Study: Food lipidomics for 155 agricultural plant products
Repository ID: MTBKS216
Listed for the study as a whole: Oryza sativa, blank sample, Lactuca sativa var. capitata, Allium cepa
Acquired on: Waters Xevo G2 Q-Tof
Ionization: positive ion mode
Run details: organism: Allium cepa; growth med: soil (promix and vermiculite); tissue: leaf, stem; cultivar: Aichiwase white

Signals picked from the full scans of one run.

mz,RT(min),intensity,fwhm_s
1022.831,7.17,3.8e2,6
726.658,7.18,4.7e2,6
715.523,7.18,3.2e2,5
682.630,7.18,2.9e2,5
149.929,7.19,1.0e3,3
1007.850,7.19,9.8e2,8
626.593,7.19,8.8e2,8
279.162,7.19,4.2e2,5
713.489,7.19,3.8e2,3
652.623,7.21,7.0e2,3
149.935,7.21,6.6e2,9
728.676,7.21,3.7e2,5
786.591,7.21,3.5e2,2
871.716,7.21,2.7e2,3
878.728,7.22,6.8e2,3
1038.867,7.22,3.2e2,5
698.666,7.22,1.0e3,6
956.817,7.22,3.9e2,2
972.612,7.23,1.3e3,6
873.569,7.23,8.8e2,3
714.515,7.23,7.9e2,3
543.496,7.23,7.3e2,3
609.522,7.23,3.4e2,5
980.832,7.23,3.2e2,4
782.583,7.24,9.1e2,2
241.198,7.24,6.4e2,2
885.727,7.24,5.8e2,4
1425.971,7.24,3.5e2,9
1012.867,7.24,2.9e2,5
715.501,7.24,2.9e2,2
919.741,7.24,2.8e2,3
924.762,7.25,6.9e2,4
1451.970,7.25,6.4e2,4
879.729,7.25,3.7e2,5
873.641,7.25,3.6e2,2
756.575,7.25,2.7e2,6
862.621,7.26,7.1e2,6
651.396,7.26,6.5e2,3
544.499,7.26,4.9e2,12
760.560,7.26,4.1e2,2
190.955,7.26,4.0e2,2
1473.968,7.26,3.2e2,4
610.612,7.26,1.4e3,5
607.596,7.26,1.1e3,2
653.405,7.26,6.4e2,3
207.163,7.26,6.3e2,2
691.504,7.26,6.1e2,1
1008.837,7.26,4.8e2,2
624.614,7.26,4.2e2,4
1444.023,7.26,3.8e2,1
1472.917,7.26,3.1e2,2
689.496,7.26,3.1e2,3
880.720,7.27,1.4e3,5
698.655,7.27,9.4e2,2
874.578,7.27,5.3e2,1
786.595,7.27,5.1e2,1
895.556,7.27,4.9e2,3
392.277,7.27,3.5e2,2
653.428,7.27,3.0e2,3
887.554,7.27,3.0e2,3
451.482,7.27,2.9e2,3
841.719,7.27,1.1e3,5
1471.957,7.27,8.9e2,5
888.780,7.27,5.6e2,2
863.615,7.27,5.6e2,4
118.088,7.27,5.4e2,7
878.711,7.27,4.7e2,2
932.806,7.27,4.0e2,3
806.734,7.27,3.7e2,2
279.164,7.27,3.6e2,1
964.800,7.27,3.4e2,3
764.681,7.27,3.1e2,4
553.443,7.27,2.8e2,4
552.444,7.27,2.8e2,1
714.504,7.28,1.1e3,3
783.564,7.28,1.0e3,4
690.504,7.28,7.7e2,4
624.631,7.28,7.6e2,4
1090.883,7.28,7.5e2,2
543.490,7.28,6.3e2,4
190.958,7.28,6.1e2,1
1108.913,7.28,4.4e2,4
608.610,7.28,3.4e2,1
728.695,7.28,3.2e2,3
587.559,7.28,1.4e3,4
147.931,7.28,9.3e2,5
847.769,7.28,8.0e2,3
980.274,7.28,6.9e2,3
551.420,7.28,6.4e2,3
784.581,7.28,6.3e2,3
1443.016,7.28,6.2e2,6
880.750,7.28,5.8e2,4
651.644,7.28,4.6e2,2
1038.880,7.28,3.6e2,3
981.278,7.28,1.0e3,4
167.040,7.28,4.9e2,4
106.066,7.28,4.7e2,3
785.564,7.28,4.4e2,3
338.342,7.28,3.8e2,2
842.662,7.28,3.6e2,2
